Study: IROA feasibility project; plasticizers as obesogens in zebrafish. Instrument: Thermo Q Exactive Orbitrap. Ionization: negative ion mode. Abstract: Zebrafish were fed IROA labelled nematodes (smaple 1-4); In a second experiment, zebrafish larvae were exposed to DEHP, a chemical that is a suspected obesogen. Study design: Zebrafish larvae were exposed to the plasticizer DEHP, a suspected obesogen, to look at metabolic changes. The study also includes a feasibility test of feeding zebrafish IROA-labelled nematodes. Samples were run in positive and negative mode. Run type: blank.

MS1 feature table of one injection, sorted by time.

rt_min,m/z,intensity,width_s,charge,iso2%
9.64,152.978,9.9e3,1,-,-
9.64,92.928,5.9e3,1,-,-
9.65,122.036,7.6e3,2,-,-
9.66,343.213,1.1e4,3,-,-
9.66,259.876,5.1e3,6,-,-
9.67,520.910,4.9e3,5,-,-
9.68,126.881,6.9e3,8,-,-
9.69,326.903,8.8e3,6,-,-
9.69,112.989,1.1e4,3,-,-
9.70,199.098,4.6e3,2,-,-
9.70,237.113,1.9e4,3,1,-
9.70,159.103,1.5e4,3,-,-
9.71,88.988,3.7e4,4,-,-
9.71,172.868,6.3e3,12,-,-
9.71,171.103,1.6e4,13,-,-
9.74,189.113,9.4e3,12,-,-
9.75,193.090,6.1e3,3,-,-
9.75,116.035,4.7e3,2,-,-
9.77,110.036,5.3e3,2,-,-
9.77,144.992,4.7e3,2,-,-
9.78,309.100,6.0e3,2,-,-
9.78,130.041,4.7e3,3,-,-
9.79,88.988,3.6e4,5,-,-
9.79,198.894,5.6e3,2,-,-
9.80,192.928,4.8e3,3,-,-
9.81,219.893,7.2e3,3,-,-
9.82,88.988,3.6e4,19,-,-
9.82,98.024,4.7e3,2,-,-
9.85,160.976,5.8e3,2,-,-
9.85,127.077,5.4e3,5,-,-
9.86,85.004,3.8e4,166,-,-
9.87,223.095,1.1e4,2,-,-
9.88,116.035,6.2e3,3,-,-
9.88,508.876,6.2e3,3,-,-
9.88,112.999,1.9e4,8,-,-
9.88,112.989,1.1e4,2,-,-
9.89,187.134,7.1e3,2,-,-
9.89,343.213,1.1e4,2,-,-
9.90,228.994,1.3e4,25,-,-
9.90,136.910,6.7e3,9,-,-
